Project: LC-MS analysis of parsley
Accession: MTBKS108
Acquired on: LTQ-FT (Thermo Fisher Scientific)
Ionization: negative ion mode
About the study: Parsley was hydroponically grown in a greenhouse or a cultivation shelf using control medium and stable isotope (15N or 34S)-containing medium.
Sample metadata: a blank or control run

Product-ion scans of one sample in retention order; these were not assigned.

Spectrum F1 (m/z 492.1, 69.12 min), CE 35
strong (>30%): 445.4 454.3 456.2
medium (5-30%): 446.3 473.5
weak (<5%): 351.5 399.0 405.9 412.4 474.4 475.1 475.9 483.7 492.0

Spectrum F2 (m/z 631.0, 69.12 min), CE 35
strong (>30%): 271.1 278.2 457.5 468.4 501.2 507.1 514.3 561.2 571.4 584.7 591.0 601.2 611.0
medium (5-30%): 281.1

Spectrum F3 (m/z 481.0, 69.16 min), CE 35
strong (>30%): 281.1 331.1 462.2 463.2
medium (5-30%): 168.8 218.9 245.0 345.1 362.5 434.6 435.4 436.6 445.2 461.2

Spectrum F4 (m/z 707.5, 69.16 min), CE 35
strong (>30%): 277.2 279.3
medium (5-30%): 287.1 445.1 447.1 513.1 621.1 660.8 663.0 671.0 688.3 689.2
weak (<5%): 373.4 670.0

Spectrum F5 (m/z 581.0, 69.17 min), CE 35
strong (>30%): 330.9 381.0 537.0 560.8 563.1
medium (5-30%): 281.1 281.9 430.9 493.0 503.6 506.6 512.8 543.2 562.2

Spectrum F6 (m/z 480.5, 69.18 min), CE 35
strong (>30%): 168.9 219.1 280.9 434.3 444.2
medium (5-30%): 249.7 331.1 418.9 436.2 437.1 453.0 460.9 463.5 465.2

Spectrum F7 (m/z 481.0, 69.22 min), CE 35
strong (>30%): 168.9 230.9 281.1 331.0 418.6 434.5 435.3 437.3 463.3 481.0
medium (5-30%): 419.6 445.2 458.7 462.3

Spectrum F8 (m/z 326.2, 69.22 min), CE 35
strong (>30%): 183.0 184.0 185.1 326.3
medium (5-30%): 186.1 261.3 262.2 282.2 307.3 308.2 309.1
weak (<5%): 199.0 269.2 283.3

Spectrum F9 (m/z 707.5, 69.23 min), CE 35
strong (>30%): 277.4 279.3
medium (5-30%): 429.3 445.4 447.4 519.1 534.0 595.0 660.9 673.9 679.3 685.5 686.9 689.7

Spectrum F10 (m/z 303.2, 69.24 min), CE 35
strong (>30%): 285.3
weak (<5%): 259.1 287.3

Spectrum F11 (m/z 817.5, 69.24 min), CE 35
strong (>30%): 537.3 538.3
medium (5-30%): 469.3 561.5 562.5 628.7 649.0 680.8 693.1 735.2 755.3 770.9 773.5 783.1

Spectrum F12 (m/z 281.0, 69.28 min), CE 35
strong (>30%): 237.1 263.0 265.1
medium (5-30%): 221.4 223.2 239.2 261.2 262.1 266.2 281.3
weak (<5%): 96.9 130.9 235.6 264.0

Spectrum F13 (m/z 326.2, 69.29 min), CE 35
strong (>30%): 183.0 184.0 185.1 326.3
medium (5-30%): 186.1 261.3 262.4
weak (<5%): 170.0 254.1 263.4 281.3 307.3 308.5 309.2

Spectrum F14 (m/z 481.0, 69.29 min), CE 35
strong (>30%): 281.2 331.1 434.4 436.4 437.2 445.3 463.4
medium (5-30%): 168.9 219.1 259.0 401.1 417.4 461.0 462.6

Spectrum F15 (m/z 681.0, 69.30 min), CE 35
strong (>30%): 281.2 330.8 535.2 581.5 591.0 600.6 627.5 634.3 635.0 644.3 662.9 675.8
medium (5-30%): 513.8 645.5

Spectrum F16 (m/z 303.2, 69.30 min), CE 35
strong (>30%): 285.2
weak (<5%): 257.2 259.3 283.1 287.1

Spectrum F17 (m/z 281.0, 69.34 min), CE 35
strong (>30%): 263.0 265.1
medium (5-30%): 213.0 237.2 239.1 281.1
weak (<5%): 161.1 205.2 207.3 225.1 234.9 245.2 250.2 261.1

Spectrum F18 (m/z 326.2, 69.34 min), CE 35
strong (>30%): 183.0 184.0 185.1 326.3
medium (5-30%): 186.1 197.0 261.4 262.3
weak (<5%): 198.0 253.1 281.3 282.0 307.3 309.1

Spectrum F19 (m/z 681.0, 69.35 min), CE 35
strong (>30%): 281.1 320.0 331.2 431.3 481.0 592.0 663.6 673.0
medium (5-30%): 444.1 581.1 613.0 634.6 637.5 653.6

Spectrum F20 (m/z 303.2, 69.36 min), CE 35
strong (>30%): 285.2
weak (<5%): 259.1 287.3

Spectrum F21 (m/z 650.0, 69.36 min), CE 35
strong (>30%): 603.4 604.4 630.8 631.5 632.7
medium (5-30%): 235.0 391.1 464.3 490.0 500.1 538.1 554.5 606.6 613.6

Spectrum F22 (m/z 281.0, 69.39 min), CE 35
strong (>30%): 237.1 263.1 265.1
medium (5-30%): 131.0 209.1 219.1 239.2 261.0 277.0
weak (<5%): 136.9 138.3 169.0 208.1 212.9

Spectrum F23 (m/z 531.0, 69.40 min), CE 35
strong (>30%): 168.9 281.1 323.2 331.1 434.2 443.3 486.3 494.3 512.4 513.5
medium (5-30%): 343.0 381.1 441.2 511.1

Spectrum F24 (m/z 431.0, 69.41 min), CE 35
strong (>30%): 168.8 281.0 371.2 373.1 385.1 387.1 389.9 412.4 413.2 415.2
medium (5-30%): 230.8 358.1 394.3 411.1

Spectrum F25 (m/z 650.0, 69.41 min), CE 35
strong (>30%): 545.5 591.5 604.1 613.5
medium (5-30%): 505.1 553.4 560.2 565.9 573.3 590.1 593.2 606.5 614.3 632.7

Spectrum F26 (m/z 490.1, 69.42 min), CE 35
strong (>30%): 454.3 456.1
medium (5-30%): 293.1 445.2 446.3
weak (<5%): 279.3 281.3 373.5 397.5 407.8 410.6 448.8 474.1 474.8

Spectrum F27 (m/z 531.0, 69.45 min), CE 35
strong (>30%): 331.2 434.2 443.4 458.7 466.9 483.9 485.1 486.2 512.3 513.1
medium (5-30%): 281.2 301.2 431.5 451.2

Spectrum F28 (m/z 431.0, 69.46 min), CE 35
strong (>30%): 168.9 281.0 384.6 412.3 413.5 414.6
medium (5-30%): 261.3 342.2 369.4 373.3 385.6 394.1 395.4 402.4

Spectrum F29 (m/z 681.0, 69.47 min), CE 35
strong (>30%): 381.0 404.8 445.3 523.5 577.6 593.2 598.5 600.8 607.2 618.2 634.9 662.6 663.6 665.6

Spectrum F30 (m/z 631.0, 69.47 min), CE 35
strong (>30%): 218.9 403.6 587.0 610.9 612.7 613.5
medium (5-30%): 285.3 358.2 381.3 431.2 566.0 584.5 587.8 621.2

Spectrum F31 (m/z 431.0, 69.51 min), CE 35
strong (>30%): 168.9 281.2 331.3 385.8 386.9 410.7 413.3
medium (5-30%): 231.1 371.1 391.1 392.2 403.2 412.2 431.3

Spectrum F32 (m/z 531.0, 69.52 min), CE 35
strong (>30%): 219.1 269.1 281.1 330.9 434.5 494.4 512.3 513.1
medium (5-30%): 171.2 381.0 435.3 449.8 486.8 531.1

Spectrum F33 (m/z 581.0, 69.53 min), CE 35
strong (>30%): 331.4 381.0 407.5 413.0 484.0 485.4 498.9 501.3 513.5 521.0 535.1 545.5 551.4 563.2

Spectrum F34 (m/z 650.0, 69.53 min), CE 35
strong (>30%): 603.3 604.3 631.5
medium (5-30%): 381.3 409.5 519.6 520.2 549.4 557.9 570.1 589.3 606.5 613.2 625.3

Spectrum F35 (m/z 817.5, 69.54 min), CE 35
strong (>30%): 537.3 538.3 561.5
medium (5-30%): 409.1 664.8 732.6 741.5 771.4 775.9 780.8 785.7 799.7 808.5 813.1

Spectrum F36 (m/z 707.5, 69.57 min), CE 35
strong (>30%): 277.3 279.2
medium (5-30%): 427.3 445.2 447.5 471.3 547.0 559.1 643.0 659.9 660.9 667.1 687.2 689.2

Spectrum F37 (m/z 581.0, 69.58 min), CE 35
strong (>30%): 281.0 330.9 535.0 536.1 562.2 563.5
medium (5-30%): 245.2 380.9 431.1 451.4 520.9 524.2 525.2 537.6

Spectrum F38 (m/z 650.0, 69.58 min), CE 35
strong (>30%): 293.2 351.5 603.9 604.5 605.4
medium (5-30%): 255.4 273.1 385.4 482.5 541.9 547.6 613.4 625.0 632.3

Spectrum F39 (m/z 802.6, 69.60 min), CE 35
strong (>30%): 742.5
medium (5-30%): 417.4 506.0 675.1 756.1 786.9
weak (<5%): 542.4 549.4 554.8 593.1 734.7 739.3 759.0 784.4

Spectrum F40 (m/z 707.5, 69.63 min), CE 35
strong (>30%): 277.2 279.3
medium (5-30%): 327.3 445.4 447.4 635.8 639.1 642.8 645.2 661.7 671.2 687.0 688.2 700.1

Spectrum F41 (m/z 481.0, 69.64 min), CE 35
strong (>30%): 168.9 219.1 281.0 331.1 333.1 348.2 434.3 435.5 443.4 444.9 463.5
medium (5-30%): 245.2 409.0 421.6

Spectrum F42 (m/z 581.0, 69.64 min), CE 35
strong (>30%): 281.2 381.1 431.0 501.5 507.5 509.4 534.1 536.7 537.5 561.2 562.4 563.3
medium (5-30%): 199.1 389.3

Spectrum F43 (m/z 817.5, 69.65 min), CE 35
strong (>30%): 537.4 561.6
medium (5-30%): 487.4 533.2 538.2 560.9 609.3 708.8 729.3 742.9 756.9 771.2 775.0 797.6

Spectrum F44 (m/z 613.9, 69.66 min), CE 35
strong (>30%): 281.1 387.4 465.1 469.1 481.4 525.3 533.9 567.7 569.8 577.5 585.4 586.1 595.2 596.3

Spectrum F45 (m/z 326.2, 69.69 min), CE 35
strong (>30%): 183.0 184.0 185.0 326.3
medium (5-30%): 186.1 262.3 282.2
weak (<5%): 197.1 227.3 261.2 263.1 280.1 308.1 310.2

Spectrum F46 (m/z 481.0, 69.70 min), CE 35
strong (>30%): 169.0 245.0 281.1 331.0 434.2 462.8
medium (5-30%): 415.2 419.3 421.4 435.3 436.8 445.3 453.0 463.6

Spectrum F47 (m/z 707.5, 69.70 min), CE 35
strong (>30%): 279.3 447.3
medium (5-30%): 277.3 404.9 445.3 505.6 521.4 619.5 655.2 664.8 671.3 687.1 688.3 689.5

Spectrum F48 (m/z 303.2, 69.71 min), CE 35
strong (>30%): 285.2
weak (<5%): 243.0 259.2 282.9

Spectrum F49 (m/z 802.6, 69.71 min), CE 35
strong (>30%): 742.5
medium (5-30%): 472.1 564.0 605.3 674.8 699.1 706.7 710.3 720.1 734.2 738.9 756.6 764.9 774.3

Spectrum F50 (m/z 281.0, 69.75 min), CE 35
strong (>30%): 237.1 263.1 265.1
medium (5-30%): 179.1 180.8 213.4 219.1 224.2 225.2 235.2 239.2 261.3 278.2 281.0

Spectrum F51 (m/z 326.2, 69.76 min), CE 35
strong (>30%): 183.0 184.0 326.3
medium (5-30%): 185.0 186.1 261.3
weak (<5%): 119.1 170.1 197.0 239.4 262.2 281.3 307.6 308.4

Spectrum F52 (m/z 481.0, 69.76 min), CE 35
strong (>30%): 169.0 245.1 281.0 331.0 419.3 462.4 463.2
medium (5-30%): 408.4 434.9 436.3 437.2 445.5 448.3 460.8

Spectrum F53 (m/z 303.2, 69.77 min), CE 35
strong (>30%): 285.2
weak (<5%): 240.9 243.3 259.2 287.3

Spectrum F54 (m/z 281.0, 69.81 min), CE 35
strong (>30%): 237.1 263.1 265.1
medium (5-30%): 193.0 213.1 236.1 245.3 261.1 277.1 281.2
weak (<5%): 185.1 220.9 227.4 263.9

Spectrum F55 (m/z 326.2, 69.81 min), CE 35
strong (>30%): 183.0 184.0 185.1 326.2
medium (5-30%): 186.1 261.3 262.3
weak (<5%): 197.1 282.2 283.1 284.5 307.4 308.3 309.3

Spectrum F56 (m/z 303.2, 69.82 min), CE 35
strong (>30%): 285.2
weak (<5%): 245.4 257.0 287.3

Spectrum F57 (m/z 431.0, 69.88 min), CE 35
strong (>30%): 169.1 283.2 384.3 385.2 386.4 393.5 412.2 413.3
medium (5-30%): 195.1 280.9 289.8 342.2 373.4 410.9

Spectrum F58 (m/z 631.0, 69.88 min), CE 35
strong (>30%): 318.9 331.1 381.0 387.4 403.1 512.3 581.5 584.9 586.2 587.4 591.0 603.2 612.5 613.1

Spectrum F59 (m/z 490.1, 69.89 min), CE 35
strong (>30%): 454.2
medium (5-30%): 444.2 472.2
weak (<5%): 283.2 446.1 452.2 454.8 469.3 471.3 473.0 473.7 475.7 479.7 480.8

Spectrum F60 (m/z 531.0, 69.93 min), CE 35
strong (>30%): 281.0 331.0 381.1 434.2 485.1 487.4 494.5 511.0 512.4 513.5
medium (5-30%): 169.1 435.5 439.1 486.1

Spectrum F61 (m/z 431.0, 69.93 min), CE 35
strong (>30%): 169.0 281.1 386.7 413.2
medium (5-30%): 241.2 244.6 341.1 346.6 368.7 386.0 387.4 392.9 412.3 431.2

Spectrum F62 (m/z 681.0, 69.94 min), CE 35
strong (>30%): 281.0 319.1 481.0 546.3 585.3 593.4 601.2 604.5 612.2 613.2 650.7
medium (5-30%): 531.0 645.3 663.3

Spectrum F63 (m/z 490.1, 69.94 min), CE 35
strong (>30%): 454.2
weak (<5%): 226.4 283.4 321.4 327.3 355.3 393.5 415.2 443.7 444.4 446.1 471.2 472.0 472.7

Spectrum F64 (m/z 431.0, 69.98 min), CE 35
strong (>30%): 169.0 259.2 281.1 384.4 385.3 386.3 394.3 412.3 413.4
medium (5-30%): 312.2 339.9 399.0 410.1 431.0

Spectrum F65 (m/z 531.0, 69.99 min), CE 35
strong (>30%): 243.0 269.1 281.0 331.1 381.1 434.3 485.1 487.3 488.5 493.3 494.2 512.3 513.2 530.7

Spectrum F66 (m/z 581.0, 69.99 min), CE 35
strong (>30%): 280.7 321.0 331.0 380.9 521.0 528.2 535.3 562.9
medium (5-30%): 169.1 516.9 518.5 537.5 542.3 543.9

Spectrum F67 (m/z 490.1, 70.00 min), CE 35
strong (>30%): 454.3
medium (5-30%): 444.4 471.9
weak (<5%): 189.0 200.7 283.1 346.1 403.4 415.8 422.2 433.1 442.4 443.7 446.4

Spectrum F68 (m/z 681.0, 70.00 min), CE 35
strong (>30%): 219.0 281.4 381.1 514.3 570.9 622.6 634.2 635.0 653.5 661.1 662.2
medium (5-30%): 251.4 349.3 366.1

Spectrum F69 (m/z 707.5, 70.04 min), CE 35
strong (>30%): 277.4 279.3
medium (5-30%): 445.3 447.3 663.0 669.2 689.4
weak (<5%): 233.4 261.4 661.2 663.7 680.2 687.2 704.6

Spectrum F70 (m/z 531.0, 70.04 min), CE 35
strong (>30%): 269.0 281.1 299.3 331.1 380.9 394.8 426.9 435.3 440.9 494.3
medium (5-30%): 169.1 282.3 512.3 513.2

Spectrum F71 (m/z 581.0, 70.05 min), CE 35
strong (>30%): 269.1 281.0 330.9 380.9 387.5 431.1 484.3 522.4 535.0 536.3 540.8 559.6 560.8 563.4

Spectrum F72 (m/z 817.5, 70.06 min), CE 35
strong (>30%): 537.4
medium (5-30%): 486.0 538.6 539.6 561.1 579.5 607.0 689.6 726.8 757.6 771.7 781.1 782.2 799.2

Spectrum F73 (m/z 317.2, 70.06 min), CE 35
strong (>30%): 299.2
weak (<5%): 271.0 273.1 275.2 301.3

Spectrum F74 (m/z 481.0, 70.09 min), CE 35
strong (>30%): 245.1 281.1 331.2 357.2 435.0 443.6 463.4
medium (5-30%): 168.9 269.8 413.3 434.2 437.2 445.1 462.5

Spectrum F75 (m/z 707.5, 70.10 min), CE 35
strong (>30%): 277.3 279.4
medium (5-30%): 429.4 514.2 594.0 635.6 640.4 661.3 661.9 669.6 671.5 687.0 687.9 689.6

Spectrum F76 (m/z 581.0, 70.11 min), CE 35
strong (>30%): 169.0 219.0 281.1 331.1 381.1 410.9 424.4 509.4 520.4 535.0 545.4 561.0 562.3 563.3

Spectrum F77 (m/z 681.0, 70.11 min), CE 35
strong (>30%): 280.4 330.9 381.1 431.2 613.3 634.6 662.5 663.3
medium (5-30%): 250.3 489.4 537.3 546.0 637.7 681.2

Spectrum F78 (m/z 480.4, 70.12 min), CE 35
strong (>30%): 281.0 331.0 444.7 462.2
medium (5-30%): 169.0 219.1 352.2 412.0 434.2 435.7 444.0 449.8 454.3 460.0

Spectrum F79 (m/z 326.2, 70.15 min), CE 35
strong (>30%): 183.0 184.0 326.4
medium (5-30%): 185.1 186.0 261.3 308.3
weak (<5%): 197.1 198.0 262.3 269.0 281.1 282.3 309.6

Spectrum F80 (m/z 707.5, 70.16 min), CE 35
strong (>30%): 277.2 279.2
medium (5-30%): 447.1 623.2 627.3 634.3 661.0 661.6 667.1 690.1 707.4
weak (<5%): 244.2 445.4 625.1

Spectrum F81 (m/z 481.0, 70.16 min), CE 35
strong (>30%): 169.0 281.1 331.0 332.1 385.1 435.6 463.1 464.3
medium (5-30%): 219.0 245.2 367.4 445.3 461.0 462.3

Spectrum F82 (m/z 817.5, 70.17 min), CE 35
strong (>30%): 537.4
medium (5-30%): 538.2 539.4 561.4 570.2 717.5 755.9
weak (<5%): 282.9 336.1 486.0 527.5 770.8 774.1 793.3

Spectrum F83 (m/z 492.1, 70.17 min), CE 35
strong (>30%): 454.3 456.2
medium (5-30%): 445.3 446.3 473.5
weak (<5%): 295.3 337.0 401.7 447.4 448.0 449.5 469.0 474.2 477.9

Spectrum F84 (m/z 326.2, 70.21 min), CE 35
strong (>30%): 183.0 184.0 185.1 326.3
medium (5-30%): 186.0 196.9 261.3 262.2 308.2
weak (<5%): 199.0 268.8 282.2 307.3 309.3

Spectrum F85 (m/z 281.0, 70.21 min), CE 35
strong (>30%): 237.0 263.1 265.1
medium (5-30%): 120.1 193.1 209.1 213.3 218.2 219.2 239.3 241.2 253.0 281.1
weak (<5%): 261.1

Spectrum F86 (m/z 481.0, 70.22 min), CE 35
strong (>30%): 281.0 331.0 413.3 421.1 436.2 437.1 462.5
medium (5-30%): 169.0 309.0 419.4 444.5 446.0 463.4 481.0

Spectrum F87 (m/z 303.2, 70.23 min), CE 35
strong (>30%): 285.2
weak (<5%): 241.2 259.1 283.1 287.4

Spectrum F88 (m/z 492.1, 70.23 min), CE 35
strong (>30%): 445.4 454.2 456.3
medium (5-30%): 446.4 455.5 473.4 474.3
weak (<5%): 293.2 343.3 365.1 394.1 395.0 457.5 460.3

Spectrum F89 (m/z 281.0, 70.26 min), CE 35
strong (>30%): 237.0 263.1 265.1
medium (5-30%): 209.0 235.1
weak (<5%): 183.0 187.2 193.1 205.1 207.4 215.0 236.2 253.2 262.4

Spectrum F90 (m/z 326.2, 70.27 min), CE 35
strong (>30%): 183.0 184.0 185.1 326.3
medium (5-30%): 186.1 261.4 262.4
weak (<5%): 170.0 197.1 281.3 283.0 307.5 308.2 309.2

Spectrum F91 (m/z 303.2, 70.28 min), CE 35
strong (>30%): 285.2
weak (<5%): 287.2
